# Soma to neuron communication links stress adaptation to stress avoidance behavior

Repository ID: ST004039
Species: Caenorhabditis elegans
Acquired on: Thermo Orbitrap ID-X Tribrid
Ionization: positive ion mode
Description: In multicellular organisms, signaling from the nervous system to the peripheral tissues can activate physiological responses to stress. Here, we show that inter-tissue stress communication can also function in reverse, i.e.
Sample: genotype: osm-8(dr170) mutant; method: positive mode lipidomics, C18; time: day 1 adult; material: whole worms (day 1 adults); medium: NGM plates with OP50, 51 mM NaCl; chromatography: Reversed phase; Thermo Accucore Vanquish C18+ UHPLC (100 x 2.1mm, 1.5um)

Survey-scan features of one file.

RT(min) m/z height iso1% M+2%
12.28 804.623 1.9e5 - -
12.33 803.591 2.5e5 35 -
12.33 1476.100 1.7e5 101 -
12.33 876.570 1.5e5 55 -
12.33 772.512 1.5e5 - -
12.36 783.576 3.9e5 116 -
12.36 810.541 2.4e5 50 -
12.36 785.080 1.0e5 - -
12.38 772.548 7.8e5 - -
12.38 772.538 5.6e5 55 14
12.38 772.644 3.6e5 - -
12.38 1169.365 3.3e5 101 -
12.38 859.689 3.2e5 40 -
12.38 889.700 1.6e5 74 -
12.38 1180.354 1.1e5 - -
12.41 630.567 9.0e5 40 -
12.41 483.477 3.4e5 45 -
12.41 795.067 2.8e5 18 -
12.41 806.589 2.7e5 56 -
12.41 873.706 1.7e5 73 -
12.43 658.599 2.0e5 58 -
12.43 635.522 1.3e5 - -
12.46 736.528 3.3e5 41 -
12.46 786.644 1.1e5 - -
12.49 836.616 7.2e5 54 20
12.49 656.525 4.0e5 47 13
12.49 776.519 1.4e5 - -
12.51 792.553 5.0e5 48 -
12.51 396.420 2.2e5 - -
12.56 1000.564 3.4e5 80 38
12.56 1041.590 2.3e5 78 33
12.56 853.643 9.7e4 - -
12.56 276.144 9.6e4 - -
12.59 788.520 6.6e5 54 14
12.59 734.569 5.4e5 42 -
12.59 1028.595 3.3e5 71 32
12.59 882.606 1.5e5 52 -
12.59 1477.098 1.4e5 86 -
12.59 731.606 1.1e5 - -
12.59 766.492 9.8e4 - -
12.61 806.606 7.8e5 55 16
12.61 759.634 3.0e5 55 -
12.61 497.529 1.7e5 - -
12.61 804.692 1.3e5 - -
12.61 421.263 9.7e4 - -
12.64 781.616 2.7e5 46 -
12.64 336.238 1.3e5 - -
12.64 461.508 1.1e5 - -
12.64 386.290 9.6e4 - -
12.66 782.565 2.5e5 - -
12.66 618.509 1.8e5 41 -
12.66 538.322 1.1e5 - -
12.69 880.654 3.3e5 46 -
12.69 444.295 1.5e5 - -
12.71 844.582 7.9e5 54 16
12.74 704.522 8.8e5 44 9
12.74 490.301 1.7e5 - -
12.74 790.535 1.5e5 52 -
12.74 366.249 1.3e5 - -
12.74 788.579 1.1e5 - -
12.74 444.259 1.0e5 - -
12.76 522.327 1.9e5 - -
12.76 763.632 1.5e5 - -
12.76 474.306 1.2e5 - -
12.76 327.141 1.1e5 - -
12.79 358.259 1.3e5 - -
12.79 802.535 1.3e5 - -
12.79 458.311 1.0e5 - -
12.79 420.295 1.0e5 - -
12.79 339.141 9.8e4 - -
12.79 433.254 9.7e4 - -
12.79 377.228 9.7e4 - -
12.82 836.616 7.9e5 60 14
12.82 392.264 3.3e5 19 -
12.82 506.332 1.9e5 35 -
12.82 450.306 1.7e5 - -
12.82 816.575 1.4e5 - -
12.82 283.115 1.0e5 - -
12.84 758.569 7.8e5 52 -
12.84 833.603 4.6e5 50 20
12.84 350.217 4.3e5 - -
12.84 348.238 2.7e5 - -
12.84 807.586 2.5e5 - -
12.84 478.389 2.4e5 33 -
12.84 294.191 1.9e5 - -
12.84 861.632 1.7e5 60 -
12.84 376.269 1.4e5 - -
12.84 394.243 1.4e5 - -
12.84 838.556 1.3e5 - -
12.84 724.527 1.2e5 - -
12.84 323.146 1.1e5 - -
12.84 365.236 1.0e5 - -
12.84 848.616 9.6e4 - -
12.87 436.342 9.7e5 29 -
12.87 413.266 3.8e5 - -
12.87 752.520 3.3e5 45 -
12.87 434.275 2.4e5 - -
12.87 422.275 2.2e5 - -
12.87 374.217 2.0e5 - -
12.87 466.265 1.4e5 - -
